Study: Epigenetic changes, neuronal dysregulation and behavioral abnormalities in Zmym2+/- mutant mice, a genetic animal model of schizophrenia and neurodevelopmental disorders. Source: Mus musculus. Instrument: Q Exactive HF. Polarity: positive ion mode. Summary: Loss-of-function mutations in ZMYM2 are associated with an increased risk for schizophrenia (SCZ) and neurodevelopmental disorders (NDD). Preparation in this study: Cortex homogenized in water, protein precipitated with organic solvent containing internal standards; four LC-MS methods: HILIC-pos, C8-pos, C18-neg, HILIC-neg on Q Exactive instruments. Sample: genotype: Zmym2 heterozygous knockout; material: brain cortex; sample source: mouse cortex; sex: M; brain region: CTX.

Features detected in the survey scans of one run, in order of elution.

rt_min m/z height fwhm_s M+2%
1.93 324.326 3.4e5 3 -
1.93 141.127 3.3e5 3 -
1.93 190.159 3.3e5 3 -
1.93 166.123 3.3e5 3 -
1.93 673.660 3.0e5 3 -
1.93 127.076 3.0e5 3 -
1.93 387.193 2.9e5 4 -
1.93 409.312 2.3e5 3 -
1.94 214.180 3.5e6 1 -
1.94 242.175 2.1e6 4 25
1.94 210.185 1.1e6 4 -
1.94 93.070 1.0e6 8 -
1.94 184.170 8.8e5 4 -
1.94 126.092 8.6e5 6 -
1.94 98.073 5.6e5 3 -
1.94 238.217 4.6e5 4 -
1.94 223.157 4.5e5 3 -
1.94 97.101 3.7e5 4 -
1.94 86.060 3.6e5 32 -
1.94 267.219 3.5e5 4 -
1.94 144.102 2.9e5 3 -
1.94 151.148 2.9e5 5 -
1.94 151.112 2.8e5 2 -
1.94 130.086 2.7e5 3 -
1.94 108.089 2.6e5 2 -
1.94 241.167 2.6e5 3 -
1.94 110.097 2.4e5 4 -
1.95 200.165 2.4e6 1 -
1.95 286.220 3.2e5 4 -
1.95 161.133 3.0e5 6 -
1.95 118.087 2.7e5 28 -
1.95 150.136 2.6e5 3 -
1.95 194.154 2.6e5 8 -
1.95 212.173 5.5e5 4 -
1.95 230.175 3.5e5 3 -
1.95 145.101 3.2e5 4 -
1.95 432.295 3.1e5 4 -
1.95 176.152 3.1e5 3 -
1.95 332.206 2.8e5 4 -
1.95 83.049 2.6e5 7 -
1.96 274.165 2.6e5 5 -
1.96 370.258 3.1e6 3 -
1.96 100.076 2.2e6 3 -
1.96 196.170 1.3e6 23 -
1.96 334.310 1.1e6 4 -
1.96 312.326 5.5e5 3 -
1.96 378.358 2.6e5 3 -
1.96 647.645 2.4e5 4 -
1.96 226.193 2.3e5 1 -
1.96 335.222 9.1e5 4 -
1.96 153.127 3.4e5 6 -
1.96 352.248 2.7e5 3 -
1.97 743.614 3.7e5 2 -
1.97 242.211 2.8e6 3 -
1.97 282.279 1.7e6 3 -
1.97 81.070 1.2e6 4 -
1.97 180.138 8.1e5 2 -
1.97 284.295 4.6e5 3 -
1.97 317.211 4.4e5 4 -
1.97 85.065 2.4e5 5 -
1.98 216.160 2.8e6 3 -
1.98 170.118 1.2e6 1 -
1.98 181.122 8.7e5 3 -
1.98 192.138 7.3e5 3 -
1.98 364.342 5.4e5 3 -
1.98 183.138 4.0e5 3 -
1.98 226.216 3.8e5 2 -
1.98 135.117 8.2e5 5 -
1.98 163.112 7.0e5 3 -
1.99 100.076 1.9e6 3 -
1.99 403.353 2.7e5 2 -
1.99 758.613 2.5e5 3 -
2.00 142.123 2.5e6 1 -
2.00 125.096 1.8e6 1 -
2.00 171.121 1.7e6 1 -
2.00 565.566 1.5e6 3 -
2.00 761.632 9.2e5 2 -
2.00 212.201 8.8e5 3 -
2.00 350.326 6.9e5 2 -
2.00 280.263 6.4e5 5 -
2.00 397.379 4.8e5 2 -
2.00 395.363 3.8e5 2 -
2.00 583.255 2.6e5 4 -
2.00 399.394 2.6e5 5 -
2.00 210.149 7.3e5 2 -
2.00 249.206 6.6e5 2 -
2.00 182.154 5.6e5 2 -
2.00 581.550 4.1e5 2 -
2.00 367.320 2.4e5 2 -
2.00 319.284 8.6e5 2 -
2.00 228.232 4.6e5 2 -
2.01 142.123 3.0e6 2 -
2.01 537.536 2.8e6 2 7
2.01 135.081 2.6e6 2 -
2.01 125.096 2.4e6 2 -
2.01 152.107 1.9e6 2 -
2.01 760.629 1.9e6 2 -
2.01 336.311 1.8e6 2 -
2.01 107.086 1.7e6 2 -
2.01 256.263 1.2e6 2 -
